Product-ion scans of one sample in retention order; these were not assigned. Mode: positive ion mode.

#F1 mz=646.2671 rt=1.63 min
ProductMz|Height [%]
105.0395|7.8
149.0627|100.0
150.0680|7.5
151.0403|8.0
212.9903|7.2
219.0524|9.2
235.0932|6.6
266.1115|7.8
283.1167|6.9
285.7685|8.1
287.0771|7.2
303.0799|7.7
315.0887|7.4
315.1243|56.8
316.1133|8.7
317.1439|7.1
327.0829|6.6
332.1520|32.2
333.1693|8.0
333.2012|6.9
337.1049|70.0
338.1139|8.7
350.1234|7.4
353.1987|9.0
357.1847|6.9
365.0909|6.6
365.1403|7.8
369.1090|9.0
372.0861|7.5
374.0903|9.2
387.1786|6.6
432.0800|7.4
443.1534|8.4
449.2164|8.4
456.0548|8.3
551.1324|9.2

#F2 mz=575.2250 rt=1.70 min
ProductMz|Height [%]
133.0421|11.0
163.0423|11.7
163.0795|8.8
165.0613|11.2
165.0894|12.1
175.8720|14.3
188.0655|9.2
227.1727|12.6
235.1024|8.8
242.1771|8.7
243.1587|9.9
253.1250|11.2
259.0416|11.0
259.1472|12.6
261.0739|8.8
261.1142|31.6
263.0882|10.1
278.0027|9.7
281.1302|11.7
283.0465|11.0
324.1632|9.9
328.9983|10.7
337.1070|79.8
338.1082|31.1
338.7393|10.5
343.1621|13.5
350.1086|12.5
353.3707|8.7
365.1367|100.0
365.1898|9.7
366.1441|27.6
369.1472|9.2
397.0504|9.6
397.1178|10.3
416.1118|9.9
559.1553|9.2

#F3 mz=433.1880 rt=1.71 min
ProductMz|Height [%]
105.0701|19.3
118.0881|31.3
120.0640|17.2
137.0544|15.5
137.0707|17.2
147.0411|21.0
148.0601|14.1
148.0891|19.3
150.1743|16.4
151.0770|19.8
162.0666|15.5
193.0899|21.3
197.0879|17.2
207.0533|18.4
223.1010|55.5
225.1160|41.4
227.0932|19.0
233.0810|100.0
233.1246|20.1
234.0855|33.1
241.0895|15.2
255.0960|17.2
258.0635|19.0
264.1663|15.8
267.0463|16.7
268.1454|16.7
283.1904|15.2
301.1140|14.4
303.0903|16.4
325.0621|13.5
351.0764|18.7
366.2466|15.2
371.0732|16.1
381.1747|15.8
413.1409|14.9
421.0041|13.2

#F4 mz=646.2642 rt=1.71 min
ProductMz|Height [%]
104.9296|14.9
120.0783|10.1
147.9754|11.7
149.0626|100.0
150.0640|10.5
154.9793|14.4
162.9992|14.0
167.1056|12.4
181.0447|10.8
270.9814|10.3
271.0305|10.5
299.1498|12.8
301.7422|10.3
303.1042|14.0
315.1242|68.2
316.1280|19.9
316.1513|12.8
317.1263|12.8
327.1369|12.4
329.1101|10.5
332.1531|29.1
333.1610|12.6
335.0543|10.5
337.1071|53.6
352.1051|15.6
382.1028|12.4
402.2123|13.0
407.0585|11.0
441.1054|10.5
449.0186|11.7
460.1520|13.0
500.1772|17.2
515.6096|11.9
524.0437|17.8
541.1820|10.3
631.2797|11.2

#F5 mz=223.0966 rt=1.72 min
ProductMz|Height [%]
85.0285|8.3
91.0558|6.2
95.0885|6.7
104.1106|8.7
109.0664|10.5
123.0854|8.9
133.0856|6.9
135.0858|9.1
139.1123|7.9
141.9613|9.1
143.1051|7.0
145.0641|6.6
147.0845|9.4
149.0243|6.9
163.0449|6.2
163.1134|12.5
167.0465|11.2
167.1390|5.8
172.1278|9.5
180.1071|9.9
183.1289|9.4
184.0716|6.7
185.0573|7.9
186.9767|5.5
188.1173|5.1
190.0936|7.5
205.0303|5.8
205.1243|12.5
206.8674|4.0
207.0634|6.3
207.1012|7.3
207.1394|8.5
223.0954|100.0

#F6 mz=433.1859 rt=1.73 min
ProductMz|Height [%]
105.0721|13.5
118.0889|25.4
119.0893|15.5
137.0684|10.9
150.0647|12.3
177.0920|14.2
181.0501|13.3
189.0892|10.9
193.0209|12.1
203.0314|10.9
206.0334|10.6
220.1188|15.2
223.1022|17.2
225.1089|44.7
227.0619|15.7
227.0919|12.1
233.0816|100.0
234.0855|32.6
235.0871|11.8
246.1841|13.3
249.1184|11.6
253.1029|11.1
261.0803|20.5
263.0529|11.6
267.0755|11.4
267.1178|11.8
275.0542|11.1
279.0809|14.7
287.1210|17.4
290.1198|12.1
329.1353|11.6
334.0981|22.7
337.1060|10.9
380.8178|11.6
391.0920|10.9
415.1555|12.1

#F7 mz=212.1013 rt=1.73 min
ProductMz|Height [%]
81.0760|3.6
89.0600|4.1
95.0883|4.8
96.0816|3.0
99.0463|4.5
105.0357|42.8
107.0846|4.8
109.0655|3.4
111.0872|3.6
111.9563|4.3
123.0877|2.8
125.9869|3.7
133.0421|2.9
135.0843|4.1
143.9982|3.9
148.9879|3.2
149.0622|100.0
149.1026|3.9
150.0651|10.9
151.1181|3.6
152.0362|3.8
153.0969|3.2
163.0804|3.7
169.1288|5.0
170.1244|3.2
171.1018|5.8
177.1317|3.4
193.0927|3.2
195.0672|3.4
195.1021|4.3
195.1251|3.6
196.1069|4.0
196.1341|8.7
196.9875|2.8
199.0686|4.7
207.0276|3.3

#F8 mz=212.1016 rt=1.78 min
ProductMz|Height [%]
87.9791|3.5
89.0638|5.5
93.0718|7.0
97.1073|3.7
105.0365|32.4
106.0420|11.2
107.0420|4.8
109.0685|4.7
113.0760|5.1
123.1186|4.4
125.1005|3.7
133.1040|4.4
143.0743|4.8
147.0846|5.2
149.0629|100.0
149.0907|5.8
150.0658|13.3
150.1086|4.6
151.1161|3.8
153.0933|11.4
155.0698|4.6
162.0085|4.5
165.1636|5.2
167.1118|5.0
173.0456|5.0
175.1137|4.3
177.0577|3.7
177.0921|3.8
179.0660|5.3
183.1508|4.3
188.0547|6.5
193.0862|3.8
195.0654|4.3
195.1122|4.4
196.1264|3.7
197.0880|3.8

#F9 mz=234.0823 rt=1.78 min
ProductMz|Height [%]
101.0625|45.7
104.8746|37.8
105.0335|49.6
111.0475|40.2
115.0482|44.9
116.0739|44.9
118.9744|20.5
126.1030|53.5
135.1160|37.8
139.1124|43.3
141.9708|42.5
143.0695|35.4
167.1031|51.2
175.0427|33.9
177.1371|36.2
178.0988|28.3
181.1251|31.5
183.0025|43.3
183.1021|46.4
195.0728|40.2
197.0155|37.8
197.1243|37.8
199.0800|39.4
199.1361|45.7
201.0650|21.3
201.0847|44.1
201.1524|29.9
202.8277|34.7
209.0662|44.9
210.1368|56.7
212.9614|35.4
215.0901|32.3
217.0390|47.2
219.0849|27.6
232.0554|50.4
234.0856|100.0

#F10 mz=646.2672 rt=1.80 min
ProductMz|Height [%]
105.0335|11.0
106.0393|10.8
116.0483|12.2
138.0524|10.3
143.9483|11.8
149.0643|75.9
150.0627|14.8
185.0818|11.0
223.0840|11.6
229.0855|16.0
268.1034|10.1
269.1361|12.0
279.2007|11.0
290.0592|13.3
291.0927|12.0
292.1042|10.3
302.1812|10.1
310.0479|15.2
315.1252|100.0
315.1625|10.5
316.1340|44.1
319.8297|10.8
327.0977|15.2
332.1477|31.6
337.1084|49.1
357.0951|12.2
373.1649|10.5
409.1310|10.3
413.0525|13.9
438.0219|11.8
514.1442|11.0
514.1758|11.6
543.1312|10.3
611.1956|12.4
625.1373|10.5
643.1675|10.3

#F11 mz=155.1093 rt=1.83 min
ProductMz|Height [%]
85.0689|32.9
93.0726|72.0
95.0479|30.8
95.0828|41.3
97.0662|36.4
99.0444|53.1
105.0347|42.7
109.0993|35.7
110.0611|48.2
113.0655|34.3
114.0993|30.8
116.9687|37.1
119.0569|43.4
122.0249|36.4
124.0313|46.9
127.1163|39.9
128.1471|43.4
131.0527|47.6
137.0244|39.2
137.0616|36.4
155.1102|100.0

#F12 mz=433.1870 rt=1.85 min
ProductMz|Height [%]
105.0376|15.1
118.0884|23.1
142.9127|15.3
157.0850|12.7
159.1045|11.6
163.0247|12.2
163.0501|9.8
163.0804|12.4
175.0770|19.2
176.8146|11.1
185.0802|12.0
193.0874|13.8
217.1082|13.3
221.1228|14.4
223.0918|33.2
225.0776|15.7
225.1068|12.0
227.1041|12.0
232.0858|12.2
233.0815|100.0
233.1139|22.5
234.0979|11.1
251.1777|11.6
261.1191|10.9
262.1351|12.2
265.0655|12.2
283.0201|10.9
288.0787|10.3
295.0946|12.2
303.0872|12.7
305.1289|10.9
307.1078|10.5
310.2824|15.3
310.9761|12.4
334.1000|13.5
340.0910|14.4

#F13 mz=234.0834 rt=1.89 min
ProductMz|Height [%]
91.0615|21.3
95.0865|15.6
97.0661|16.9
99.0839|16.2
123.0479|22.6
125.0982|14.0
139.0785|23.6
145.0664|17.8
160.9929|19.7
171.0575|20.4
171.1069|19.1
171.9270|15.9
172.1382|20.7
175.0741|18.5
177.0708|12.1
179.0070|19.4
179.0762|14.6
180.1071|17.8
181.0875|11.5
181.1207|15.0
181.1463|19.1
185.0680|19.4
189.1110|11.5
190.1566|16.2
199.0961|24.8
200.0655|16.2
204.0296|11.5
205.0929|24.2
210.2086|24.2
211.0048|14.6
211.0308|13.1
217.1044|15.3
217.1501|16.2
223.0748|21.7
228.9588|15.0
234.0834|100.0

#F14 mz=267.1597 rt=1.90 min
ProductMz|Height [%]
98.9770|16.9
101.0624|19.0
109.0311|33.8
110.0380|16.9
111.1186|21.9
113.0992|19.4
119.0871|16.5
127.0803|27.4
129.0960|18.6
131.0912|17.7
132.1059|22.8
150.0598|21.9
150.8571|20.7
165.0536|21.5
167.1075|18.6
169.0874|20.3
173.0731|22.4
173.0966|17.7
179.0735|20.7
183.0293|18.6
192.1050|18.6
197.0823|20.7
197.1158|22.8
207.1476|23.6
209.0804|17.7
224.1300|24.9
233.1314|18.1
233.2255|28.3
234.9956|17.7
248.0964|20.7
249.1307|21.5
251.0577|24.0
251.0963|26.2
251.2404|19.4
263.0721|21.5
267.1559|100.0

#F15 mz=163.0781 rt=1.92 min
ProductMz|Height [%]
95.0925|11.5
98.9989|10.6
99.0860|11.3
100.0340|6.0
105.0357|50.1
107.0868|15.5
115.0589|15.9
121.0650|9.1
122.0679|10.8
123.0459|10.2
127.0379|7.7
135.0790|13.5
139.9883|10.4
143.0410|14.1
152.1663|13.0
163.0791|100.0

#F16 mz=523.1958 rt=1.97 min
ProductMz|Height [%]
125.0074|4.5
125.0963|4.6
163.0782|4.0
167.0712|4.6
185.0838|3.6
207.1380|3.8
209.0815|10.6
219.0970|3.7
225.1136|3.8
242.0972|3.6
256.0950|3.8
257.0974|3.8
279.0852|3.6
281.1334|3.8
283.0973|4.2
284.0948|3.7
285.1118|4.7
291.1129|3.7
305.1275|4.0
311.1474|5.3
314.3119|4.0
336.2057|4.0
337.1085|100.0
337.9794|4.2
338.1096|33.9
339.1080|8.9
339.9301|3.7
363.2065|4.4
365.1413|12.2
366.1413|5.0
369.1136|6.1
370.1646|4.2
416.1248|6.6
476.1084|3.7
506.2425|4.2
523.2032|3.8

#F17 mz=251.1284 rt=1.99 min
ProductMz|Height [%]
95.0876|13.8
97.0349|13.5
97.0682|13.1
105.0743|15.2
119.0894|11.6
121.0410|11.6
125.0650|17.3
127.0805|15.9
134.0714|15.0
143.0697|15.0
150.0844|17.3
150.9013|14.5
153.0946|23.8
153.1315|13.3
157.0626|12.4
168.1171|12.8
169.1264|10.7
184.0125|12.8
185.0574|15.7
189.0936|11.9
191.0685|12.6
194.1495|12.4
195.0840|15.2
198.1528|13.1
206.1193|10.9
210.0418|11.4
215.1339|11.6
217.1018|14.7
218.1123|13.3
223.0721|17.6
227.0442|13.1
229.0721|11.9
233.1864|10.7
234.9503|15.0
235.0997|20.4
251.1270|100.0

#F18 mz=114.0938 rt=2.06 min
ProductMz|Height [%]
79.0838|8.3
97.0995|5.6
103.9525|5.3
104.0113|9.5
114.0938|100.0

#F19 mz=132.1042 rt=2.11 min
ProductMz|Height [%]
86.0985|52.1
102.9738|24.5
113.0970|17.1
113.9676|18.5
132.1048|100.0

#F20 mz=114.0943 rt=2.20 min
ProductMz|Height [%]
96.0846|11.1
97.0330|8.2
97.0662|9.9
114.0938|100.0

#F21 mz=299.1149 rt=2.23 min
ProductMz|Height [%]
90.0590|39.4
93.0719|29.6
95.0551|27.9
98.9891|34.5
111.0581|29.6
111.0874|37.6
113.0628|27.9
114.0526|28.8
127.0782|51.8
143.1198|28.3
149.0570|27.9
150.0673|28.8
161.0663|28.3
170.0842|30.5
170.1387|29.2
184.1122|33.2
185.1124|29.6
189.0921|49.6
194.0571|78.8
197.0868|30.1
203.0232|36.3
203.1122|28.8
204.1293|42.9
209.0845|73.9
223.0514|30.5
226.0479|28.8
232.0701|34.5
233.0225|27.9
243.0970|31.4
257.2508|62.4
259.0686|53.5
268.0701|100.0
280.0883|60.6
280.2314|33.2
281.1406|31.0
283.1606|50.9

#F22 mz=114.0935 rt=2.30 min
ProductMz|Height [%]
94.0986|7.7
102.1364|13.0
108.9605|12.3
108.9792|14.0
114.0936|100.0

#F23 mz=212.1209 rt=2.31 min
ProductMz|Height [%]
90.9022|4.2
94.0649|12.5
95.0507|4.5
99.0448|7.4
101.0244|4.1
105.0361|24.2
106.0378|4.1
107.0909|4.2
109.0670|11.0
109.0891|4.8
119.0631|18.8
125.0626|4.5
125.0994|7.1
127.0758|5.4
127.1161|5.0
131.0890|4.1
134.1149|4.0
139.0409|4.7
139.1169|6.3
149.0620|71.9
151.0777|4.1
151.1135|4.2
153.0919|11.9
155.0732|4.5
165.0280|5.0
165.0919|4.2
169.1273|4.2
171.1064|5.2
171.1109|4.2
177.1158|4.7
193.0877|7.6
195.0939|21.4
195.1251|7.2
201.0789|5.9
202.0864|4.7
212.1212|100.0

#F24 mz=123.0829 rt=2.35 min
ProductMz|Height [%]
79.0579|56.7
81.0723|87.3
82.0291|39.7
88.0219|39.7
89.0487|22.0
91.0311|39.7
94.0774|24.1
95.0878|83.0
100.0328|46.1
105.0747|70.9
106.0749|26.2
111.0432|38.3
123.0830|100.0

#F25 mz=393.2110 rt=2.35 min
ProductMz|Height [%]
123.0832|7.2
129.1028|6.8
138.0919|6.6
139.0771|5.9
149.0256|12.2
167.0824|6.1
169.0900|8.6
171.0471|5.6
171.1043|5.5
176.0618|5.5
181.0527|5.5
187.0969|12.0
195.0560|8.8
205.0966|6.3
207.1419|5.5
209.0800|27.3
210.0814|6.4
213.1150|6.4
215.1366|5.6
216.1495|5.6
218.1021|7.6
225.0475|5.8
243.1552|6.1
255.2165|6.4
283.0832|6.7
290.1299|8.0
296.1127|5.9
300.1386|6.8
308.1533|6.0
331.1216|6.0
356.1898|6.2
357.1997|5.7
367.0001|5.6
376.1539|5.7
377.3319|6.2
393.2112|100.0

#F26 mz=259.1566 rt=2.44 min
ProductMz|Height [%]
96.0895|37.3
97.0682|40.2
97.9810|40.2
107.0478|37.3
111.0832|75.7
112.1143|36.7
114.9737|40.8
124.0867|37.3
135.0814|40.8
139.0773|55.0
152.1124|39.1
153.0897|38.5
161.0991|37.9
163.0781|40.2
163.1136|55.6
175.0271|35.5
179.1152|44.4
181.1285|36.1
182.1298|50.3
189.0949|48.5
190.1049|39.1
195.1359|39.1
200.1445|39.6
201.1920|43.2
205.0932|38.5
207.0994|79.3
207.1402|65.1
223.1377|70.4
225.1457|38.5
241.1133|58.0
241.1457|37.3
241.1690|42.6
243.0997|38.5
243.1254|42.6
243.1571|40.8
259.1540|100.0

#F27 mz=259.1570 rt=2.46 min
ProductMz|Height [%]
78.9495|40.9
93.0730|40.4
93.0891|36.3
97.0653|36.8
120.0937|35.7
121.0650|35.7
123.0801|38.0
149.8239|38.6
151.1122|40.4
163.1110|39.2
167.0711|49.1
172.0393|34.5
179.1190|43.8
181.0877|37.4
181.1251|59.1
189.0963|55.0
195.1034|54.4
195.1340|50.9
197.1188|63.7
197.2277|42.1
199.1349|40.9
205.1260|100.0
206.1278|37.4
207.0621|38.0
207.1084|81.3
218.0712|42.7
223.0454|42.1
223.1395|83.6
225.1428|37.4
226.0658|42.1
238.0438|38.0
240.1092|41.5
240.1678|51.5
241.1487|37.4
242.1433|49.7
243.1238|74.3

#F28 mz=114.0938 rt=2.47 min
ProductMz|Height [%]
87.0456|9.1
96.0875|8.4
114.0960|100.0

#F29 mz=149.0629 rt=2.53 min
ProductMz|Height [%]
105.0372|18.2
106.0413|2.2
115.0802|3.0
119.0829|2.2
121.0650|0.9
136.0279|1.2
139.8449|2.6
149.0630|100.0

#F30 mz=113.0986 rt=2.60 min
ProductMz|Height [%]
75.0978|20.0
93.0738|15.9
95.0265|14.9
95.0882|100.0
95.1118|17.6
96.0895|11.7
113.0983|40.1

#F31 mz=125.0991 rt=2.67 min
ProductMz|Height [%]
81.0742|6.3
84.9625|5.9
94.9878|6.6
97.1038|10.3
106.9284|7.0
107.0911|21.9
125.0988|100.0

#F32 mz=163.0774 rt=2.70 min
ProductMz|Height [%]
89.0432|24.5
103.0546|24.8
105.0373|58.0
105.0722|23.7
106.0402|23.4
112.9914|15.0
119.0828|22.3
120.0805|22.3
121.0299|24.8
121.1043|23.4
123.0833|21.2
125.0974|24.8
131.0526|23.4
135.1252|17.5
139.9805|20.1
144.1319|17.2
160.9829|19.0
163.0773|100.0

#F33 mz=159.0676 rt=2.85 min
ProductMz|Height [%]
95.0836|15.2
97.0636|15.8
99.0522|22.4
99.0819|7.5
106.9941|15.8
113.1034|7.5
116.0759|14.9
117.0597|27.5
123.0854|6.9
124.0289|13.7
125.0049|11.3
125.0604|16.1
125.1004|17.0
128.9605|10.4
140.1175|20.6
141.0915|26.9
155.0015|14.3
156.0576|21.2
159.0674|100.0

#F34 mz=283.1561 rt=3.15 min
ProductMz|Height [%]
93.0699|32.1
107.0512|100.0
108.0537|30.2
109.0685|28.7
114.0993|34.4
127.0767|79.0
129.0547|33.5
133.0995|50.7
135.1183|38.3
137.0638|30.2
139.1241|34.4
141.0911|32.5
145.1025|31.6
151.0771|37.8
153.0896|30.2
153.1265|34.9
159.1295|30.2
167.1067|51.7
173.0628|29.2
177.0984|31.6
187.1345|31.1
191.1112|67.9
197.0239|35.4
201.1302|34.9
205.1236|33.5
207.1006|51.2
212.1228|81.3
219.1363|30.6
223.1284|36.4
225.0268|34.4
245.0658|32.1
245.1636|35.4
247.1512|52.6
261.0451|46.4
263.1659|32.1
265.1441|68.4

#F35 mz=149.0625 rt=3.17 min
ProductMz|Height [%]
74.8775|3.6
95.1100|0.9
96.9899|3.7
97.9929|3.0
105.0364|19.1
105.0703|3.2
106.8586|1.1
107.0915|3.6
108.9939|3.0
120.9142|1.0
123.9561|1.5
130.0171|2.4
131.0595|3.8
131.0902|2.2
149.0626|100.0

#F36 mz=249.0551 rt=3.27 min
ProductMz|Height [%]
107.0889|60.7
109.1018|65.2
123.0834|36.6
133.1021|46.4
139.0750|44.6
142.0538|75.9
142.0775|40.2
149.0609|58.0
159.1196|58.9
161.1319|43.7
165.1024|55.4
170.0713|35.7
171.0864|36.6
171.1228|67.9
173.0995|60.7
173.1387|43.7
180.1394|43.7
184.0934|37.5
185.0845|45.5
187.0775|64.3
188.0849|42.9
189.1304|100.0
192.1191|52.7
205.0847|38.4
206.1593|36.6
213.1067|50.9
215.1457|62.5
223.0425|29.5
225.0479|44.6
229.0284|39.3
230.1156|28.6
231.0989|88.4
231.1394|34.8
232.1676|43.7
233.1227|34.8
241.1299|77.7

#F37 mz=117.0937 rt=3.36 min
ProductMz|Height [%]
83.0496|9.1
83.9997|12.2
87.0485|7.6
89.0627|22.5
115.0504|12.2
117.0940|100.0

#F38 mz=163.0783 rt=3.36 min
ProductMz|Height [%]
99.0662|9.9
105.0365|65.7
126.1210|15.1
130.0692|5.2
131.0549|16.1
132.0604|15.4
134.0829|20.7
142.0704|6.2
145.0307|17.3
149.9796|19.4
163.0791|100.0

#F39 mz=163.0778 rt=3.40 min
ProductMz|Height [%]
81.9914|1.3
98.9732|5.4
105.0348|31.1
106.0382|9.8
117.0784|12.5
131.0458|11.7
137.0592|14.2
139.9809|11.9
140.8528|3.3
163.0794|100.0

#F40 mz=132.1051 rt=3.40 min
ProductMz|Height [%]
85.0285|9.4
86.0990|57.2
87.1050|19.5
91.9725|13.5
113.9740|17.8
132.1039|100.0

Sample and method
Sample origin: Homo sapiens
MS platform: maXis
Preparation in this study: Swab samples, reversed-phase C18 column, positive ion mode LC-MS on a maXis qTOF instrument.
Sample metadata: method: C18 column, positive mode, maXis; material: skin swab, chest
Title: Surferbiome Morocco
MassIVE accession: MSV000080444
